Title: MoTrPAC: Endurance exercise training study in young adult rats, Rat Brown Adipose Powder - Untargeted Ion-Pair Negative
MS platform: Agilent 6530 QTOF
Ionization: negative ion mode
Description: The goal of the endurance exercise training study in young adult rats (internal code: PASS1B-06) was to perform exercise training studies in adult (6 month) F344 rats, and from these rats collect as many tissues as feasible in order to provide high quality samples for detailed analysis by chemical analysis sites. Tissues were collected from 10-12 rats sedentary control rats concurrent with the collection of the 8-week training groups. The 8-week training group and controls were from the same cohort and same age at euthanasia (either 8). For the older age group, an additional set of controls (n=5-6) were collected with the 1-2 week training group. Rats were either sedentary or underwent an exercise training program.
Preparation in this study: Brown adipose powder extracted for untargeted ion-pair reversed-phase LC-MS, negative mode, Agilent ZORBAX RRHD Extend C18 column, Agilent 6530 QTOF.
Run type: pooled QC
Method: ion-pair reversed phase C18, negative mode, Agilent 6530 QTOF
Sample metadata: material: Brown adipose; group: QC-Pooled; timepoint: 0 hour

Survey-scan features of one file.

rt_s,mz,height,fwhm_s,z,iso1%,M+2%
445,119.948,3.3e3,26,-,-,-
445,176.989,3.3e3,12,-,-,-
445,401.982,2.2e3,10,-,-,-
445,622.973,2.1e3,28,-,-,-
445,368.153,2.0e3,25,-,-,-
446,404.089,5.6e3,5,1,25,-
446,480.986,5.5e3,8,-,-,-
446,440.967,3.6e3,15,-,-,-
446,598.958,2.9e3,15,-,-,-
446,540.971,2.1e3,19,-,-,-
446,507.975,2.1e3,14,-,-,-
447,722.100,5.2e3,7,1,53,-
447,316.980,4.5e3,34,-,-,-
447,587.003,4.3e3,12,-,-,-
447,416.980,3.9e3,23,-,-,-
447,516.956,3.8e3,12,1,27,45
447,464.987,1.9e3,15,-,-,-
448,132.924,6.8e3,28,-,-,-
448,498.985,6.0e3,27,-,-,-
448,343.969,2.8e3,13,-,-,-
448,558.951,2.0e3,7,-,-,-
449,210.045,4.0e3,6,-,-,-
449,99.926,3.2e3,11,-,-,-
449,334.979,2.9e3,28,-,-,-
450,282.959,2.9e3,21,-,-,-
450,552.065,2.6e3,6,-,-,-
450,574.044,2.0e3,9,-,-,-
451,276.942,3.9e3,24,-,-,-
451,579.001,3.8e3,10,-,-,-
451,335.104,3.6e3,6,-,-,-
451,382.945,2.9e3,8,-,-,-
451,331.071,2.5e3,5,-,-,-
451,368.929,2.3e3,10,-,-,-
451,211.002,1.9e3,9,-,-,-
452,490.987,6.7e3,10,-,-,-
452,393.018,5.9e3,8,-,-,-
452,236.948,4.3e3,8,-,-,-
452,502.995,3.7e3,6,-,-,-
452,328.938,3.0e3,7,-,-,-
452,330.953,2.7e3,9,-,-,-
